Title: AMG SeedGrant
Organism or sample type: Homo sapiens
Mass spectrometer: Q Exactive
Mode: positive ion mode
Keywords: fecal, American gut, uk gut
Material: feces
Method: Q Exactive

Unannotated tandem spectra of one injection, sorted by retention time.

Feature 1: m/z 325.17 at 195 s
strong (>30%): 164.0704 182.0810
medium (5-30%): 126.0913 289.1542 307.1646

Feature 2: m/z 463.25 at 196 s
strong (>30%): 420.2122 446.2278 463.2544
medium (5-30%): 183.1126 202.1224 231.1010 248.1277 281.1491 282.1807 346.1753 347.1594 347.1970 392.2173 435.2600 445.2441

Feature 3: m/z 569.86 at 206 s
strong (>30%): 86.0971 89.0602 143.0406 156.0112 285.0204 286.0235 534.2652

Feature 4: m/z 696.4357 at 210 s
strong (>30%): 89.0602 133.0859 177.1120 679.4103 696.4360
medium (5-30%): 87.0445 131.0702 175.0964 221.1380
weak (<5%): 283.1747

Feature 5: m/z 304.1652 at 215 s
strong (>30%): 100.0760 231.0761 286.1544 304.1651
medium (5-30%): 187.0864 189.0656 213.0656 262.1546
weak (<5%): 258.1114

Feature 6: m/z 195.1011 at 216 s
strong (>30%): 177.0908 195.1015
medium (5-30%): 109.0650 121.1012 135.0804 137.0597 149.0960
weak (<5%): 89.0601 107.0857 151.1116

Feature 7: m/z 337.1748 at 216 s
strong (>30%): 166.0860 182.0810 194.0809 273.1591 291.1697 319.1646
medium (5-30%): 94.0655 126.0913 136.0755 138.0911 148.0755 152.0704 154.0861 156.1017 164.0703 212.0913 231.1488 301.1540 337.1748
weak (<5%): 124.0756 259.1435

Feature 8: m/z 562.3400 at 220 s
strong (>30%): 87.0445 89.0602 133.0859 545.3162
medium (5-30%): 103.0393 131.0704 177.1120 219.1224 562.3446
weak (<5%): 195.1226 221.1385 239.1487

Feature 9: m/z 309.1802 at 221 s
strong (>30%): 126.0914 166.0860 291.1698
medium (5-30%): 83.0860 184.0966 309.1800

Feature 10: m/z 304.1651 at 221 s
strong (>30%): 100.0760 231.0761 286.1544 304.1650
medium (5-30%): 187.0864 189.0657 213.0656 258.1088 262.1545

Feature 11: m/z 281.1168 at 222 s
strong (>30%): 281.1167
medium (5-30%): 107.0494 133.0647 187.0751 263.1060
weak (<5%): 103.0393 145.0647 159.0802 161.0593 235.1109 239.1063

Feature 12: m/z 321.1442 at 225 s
strong (>30%): 257.1280 303.1335 304.1175 304.1648
medium (5-30%): 100.0760 231.0762 258.1121 285.1229 286.1073 286.1547

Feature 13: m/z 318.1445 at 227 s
strong (>30%): 203.0449
medium (5-30%): 245.0553 318.1442

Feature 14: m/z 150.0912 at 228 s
strong (>30%): 107.0858 150.0912
medium (5-30%): 133.0648

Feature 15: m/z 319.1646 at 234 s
strong (>30%): 148.0755 166.0861 194.0810 273.1593 301.1541
medium (5-30%): 291.1698 302.1018 319.1652
weak (<5%): 204.0482 231.1489 256.0965 259.1436

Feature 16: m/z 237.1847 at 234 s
strong (>30%): 95.0860 109.1014 237.1846
medium (5-30%): 81.0704 83.0860 97.1016 107.0858 111.1171 121.1013 123.1170 137.1324 139.1117 157.1223 163.1117 177.1636 181.1222 219.1739
weak (<5%): 135.1169 177.1272 201.1640

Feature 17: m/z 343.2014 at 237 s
strong (>30%): 194.1413 343.2025
medium (5-30%): 172.1120 178.1225 218.1172 297.1959
weak (<5%): 120.0811 174.1279

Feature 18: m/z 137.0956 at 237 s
strong (>30%): 81.0705 95.0860 109.1014 137.0960
medium (5-30%): 79.0548 91.0547 93.0705 95.0497 107.0856 119.0687 119.0857
weak (<5%): 109.0650 122.0364

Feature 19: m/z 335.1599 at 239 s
strong (>30%): 257.1280 285.1229 303.1333
medium (5-30%): 126.0914 136.0756 182.0809 245.0913 275.1384 289.1539 317.1489 318.1804 335.1596
weak (<5%): 154.0862 259.1442 300.1707

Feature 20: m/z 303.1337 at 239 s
strong (>30%): 257.1280 285.1228 303.1334
medium (5-30%): 243.1128
weak (<5%): 229.1340 259.1433

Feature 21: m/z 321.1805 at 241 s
strong (>30%): 150.0912 168.1017 178.0860 196.0966 275.1749 303.1698 321.1803
medium (5-30%): 108.0810 126.0913 136.0755 233.1646 261.1594 293.1855
weak (<5%): 83.0860 285.1592

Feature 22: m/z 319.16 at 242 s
strong (>30%): 148.0755 166.0861 194.0810 273.1594 301.1540
medium (5-30%): 203.0450 204.0483 291.1699

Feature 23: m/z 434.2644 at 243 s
strong (>30%): 434.2643
medium (5-30%): 86.0969 168.1017 291.1697 309.1802 321.1804
weak (<5%): 89.0600 108.0809 126.0913 133.0858 150.0910 180.1019 194.1048 263.1748 265.1903 275.1758 293.1854 303.1694 388.2583 416.2541

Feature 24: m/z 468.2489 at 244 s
strong (>30%): 468.2489
medium (5-30%): 120.0809 168.1018 321.1803 325.1541 343.1647
weak (<5%): 89.0602 108.0810 126.0912 133.0857 150.0912 178.0855 180.1016 194.1048 275.1752 293.1851 297.1592 299.1747 303.1699 422.2435 450.2385

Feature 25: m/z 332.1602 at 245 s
strong (>30%): 217.0605
medium (5-30%): 259.0709 332.1603
weak (<5%): 290.1492

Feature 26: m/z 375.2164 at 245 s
strong (>30%): 311.2000 329.2107 375.2178
medium (5-30%): 253.1585 265.1581 269.1890 293.1894 339.1948 352.7097 357.2054
weak (<5%): 287.1997

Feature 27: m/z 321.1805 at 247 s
strong (>30%): 150.0912 168.1017 178.0860 196.0967 275.1749 303.1698 321.1804
medium (5-30%): 83.0857 108.0809 126.0915 215.1275 233.1651 261.1592 293.1857
weak (<5%): 136.0756

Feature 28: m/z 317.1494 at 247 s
strong (>30%): 229.1333 257.1279 271.1437 289.1543 299.1385 317.1489
medium (5-30%): 152.0705 255.1487

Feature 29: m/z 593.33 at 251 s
strong (>30%): 344.1726 593.3319
medium (5-30%): 343.1647 468.2489 469.2566
weak (<5%): 103.0393

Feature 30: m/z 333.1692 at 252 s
strong (>30%): 269.1531 287.1637 333.1689
medium (5-30%): 121.0649 147.0803 153.0908 159.0802 161.0956 167.1066 173.0958 225.1271 227.1427 251.1426 297.1480 315.1596
weak (<5%): 135.0804 241.1583

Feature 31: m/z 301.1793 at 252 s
strong (>30%): 121.0649 265.1585 283.1690 301.1817
medium (5-30%): 97.0652 107.0858 123.0806 135.0806 147.0802 149.0961 161.0960 163.1111 171.0802 173.0957 175.1120 187.1118 201.1277 241.0970 241.1592 255.1125 255.1732 283.1074

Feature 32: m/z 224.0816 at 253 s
strong (>30%): 207.0551 224.0816
medium (5-30%): 179.0599

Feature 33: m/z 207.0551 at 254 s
strong (>30%): 179.0602 207.0551
medium (5-30%): 197.0709

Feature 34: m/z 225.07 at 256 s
strong (>30%): 208.0585
medium (5-30%): 180.0637 207.0552

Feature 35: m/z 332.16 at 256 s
strong (>30%): 217.0606 332.1607
medium (5-30%): 203.0447 259.0710
weak (<5%): 261.0865 290.1495

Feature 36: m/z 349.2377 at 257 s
strong (>30%): 295.2054 313.2157 331.2264
medium (5-30%): 85.0653 277.1951 349.2386
weak (<5%): 103.0395 175.1115 253.1945 271.2062 303.1938

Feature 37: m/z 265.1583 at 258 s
strong (>30%): 135.0804 157.1011 265.1584
medium (5-30%): 121.0650 147.0804 223.1117
weak (<5%): 105.0702 119.0856 131.0855 133.0646 143.0854 159.0806 171.0804 173.0964 209.0961 237.1269

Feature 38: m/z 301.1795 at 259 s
strong (>30%): 121.0649 149.0960 265.1583 283.1689 301.1794
medium (5-30%): 97.0651 135.0804 147.0803 157.1012 161.0959 163.1115 173.0960 187.1116 201.1273 239.1430
weak (<5%): 175.1118 223.1118

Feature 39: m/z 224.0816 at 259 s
strong (>30%): 207.0551 224.0816
medium (5-30%): 179.0598

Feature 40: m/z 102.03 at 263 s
strong (>30%): 79.0184 88.0236
weak (<5%): 97.0288

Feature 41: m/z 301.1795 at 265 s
strong (>30%): 121.0649 265.1581 283.1689 301.1794
medium (5-30%): 97.0651 135.0804 147.0803 149.0961 157.1011 163.1116 173.0960 187.1115 201.1270 239.1428
weak (<5%): 161.0962 175.1115

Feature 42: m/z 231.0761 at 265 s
strong (>30%): 203.0814 231.0762
medium (5-30%): 159.0552 161.0708 205.0606

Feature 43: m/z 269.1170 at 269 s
strong (>30%): 175.0753 251.1063 269.1165
weak (<5%): 81.0703 93.0701 121.0648 131.0853 149.0959 149.1321 159.1165 177.1271 251.0450 251.2005

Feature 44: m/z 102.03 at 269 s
strong (>30%): 79.0184 88.0236

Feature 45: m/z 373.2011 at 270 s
strong (>30%): 309.1843 327.1949 373.2004
medium (5-30%): 137.0596 267.1743 285.1842 291.1726 355.1900 355.2614
weak (<5%): 271.1689 281.1896

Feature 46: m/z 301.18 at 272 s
strong (>30%): 121.0649 283.1688 301.1797
medium (5-30%): 97.0637 135.0804 147.0803 149.0960 157.1010 161.0960 163.1116 173.0959 187.1115 201.1273 265.1582
weak (<5%): 239.1428

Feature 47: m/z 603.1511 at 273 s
strong (>30%): 603.1507
medium (5-30%): 87.0444 89.0602 103.0393 133.0859 177.1119 585.1392
weak (<5%): 80.0549 81.0340 81.0704 83.0498 102.0678 124.0808 215.1280 216.1323 217.1053 221.1380 315.1322 484.5912 526.1331 544.1357 568.3419

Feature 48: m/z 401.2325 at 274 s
strong (>30%): 147.0803 161.0959 173.0959 175.1116 181.1221 337.2155 347.2000 365.2105 383.2207 401.2343
medium (5-30%): 121.0648 121.1012 135.0804 145.1010 163.1116 257.1528 265.1589 295.2051 319.2048 323.1999 329.1894 355.2265

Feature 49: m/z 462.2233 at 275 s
strong (>30%): 281.1492 434.2279 462.2219
medium (5-30%): 89.0600 103.0395 133.0857 136.0755 182.0810 248.1281 253.1544 317.1489 347.1952 363.1548 416.2177 444.2118
weak (<5%): 154.0860 165.0543 202.1221 231.1020 261.1224 335.1582 388.2205

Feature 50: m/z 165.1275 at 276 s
strong (>30%): 93.0703 105.0702 107.0858 121.1013 147.1167 165.1272
medium (5-30%): 79.0548 81.0704 91.0547 95.0495 95.0859 109.0652 109.1014 119.0855 123.0806 123.1169 137.0959 141.9786
weak (<5%): 83.0496

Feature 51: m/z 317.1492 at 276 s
strong (>30%): 229.1331 257.1277 271.1436 289.1540 299.1385 317.1489
medium (5-30%): 255.1488
weak (<5%): 263.1631

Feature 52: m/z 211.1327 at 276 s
strong (>30%): 147.1166 165.1272
medium (5-30%): 81.0704 93.0703 95.0859 105.0701 107.0857 121.1012 123.1169 175.1117 175.1479 193.1221 211.1319
weak (<5%): 119.0856 133.1011 135.1168 137.1322

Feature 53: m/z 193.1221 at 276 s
strong (>30%): 105.0701 107.0857 133.1010 135.1168 147.1167 165.1272 175.1115 175.1479 193.1219
medium (5-30%): 79.0546 81.0703 91.0546 93.0702 95.0860 97.0653 109.0651 119.0856 121.1011 123.0805 123.1170 137.0958 157.1013

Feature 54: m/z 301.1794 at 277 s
strong (>30%): 121.0649 265.1582 283.1687 301.1808
medium (5-30%): 97.0651 121.1013 135.0803 147.0802 149.0959 157.1008 163.1116 173.0959 187.1116 201.1273 255.1128
weak (<5%): 161.0965 175.1110

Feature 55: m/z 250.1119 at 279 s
strong (>30%): 182.0494 250.1117
medium (5-30%): 194.0494

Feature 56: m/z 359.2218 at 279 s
strong (>30%): 121.0649 147.0802 173.0959 207.1378 267.1740 295.2049 341.2102 359.2215
medium (5-30%): 107.0856 133.1010 135.0804 135.1169 159.0804 161.0960 161.1323 171.0805 187.1116 189.1275 221.1538 265.1589 313.2138 323.2001

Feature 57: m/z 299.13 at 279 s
strong (>30%): 107.0494 133.0648 263.1062 281.1168
medium (5-30%): 145.0647 149.0595 245.0956 299.1277
weak (<5%): 235.1115

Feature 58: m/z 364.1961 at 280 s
strong (>30%): 107.0858 149.0960 167.1064 227.1276
medium (5-30%): 121.1015 287.1482

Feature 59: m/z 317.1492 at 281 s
strong (>30%): 229.1334 257.1280 271.1437 289.1542 299.1384 317.1487
medium (5-30%): 255.1485
weak (<5%): 152.0709

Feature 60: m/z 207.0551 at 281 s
strong (>30%): 179.0602 207.0549
medium (5-30%): 197.0708

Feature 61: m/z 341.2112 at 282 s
strong (>30%): 147.0803 173.0960 267.1739 295.2047 323.2004 341.2102
medium (5-30%): 107.0857 121.0650 121.1013 133.1008 135.0803 135.1167 147.1168 159.0804 161.0960 171.0807 181.1221 187.1116 207.1380 265.1591 281.1353 305.1889

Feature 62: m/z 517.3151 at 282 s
strong (>30%): 89.0600 103.0392 133.0860 173.1315 177.1124 187.1476 201.1637 435.2888 453.2995 471.3099 481.2962 499.3062 517.3191
medium (5-30%): 95.0862 107.0861 119.0861 185.1327 199.1484 249.1487 417.2798 455.3158 469.2950

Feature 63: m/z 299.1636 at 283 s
strong (>30%): 133.0648 147.0803 223.1115 253.1583 263.1425 271.1689 281.1527 299.1636
medium (5-30%): 95.0859 97.0651 107.0494 139.0752 159.0802 171.0803 173.0959 197.0961 211.1116 221.0958 225.1272 237.1266 263.1066 281.1177
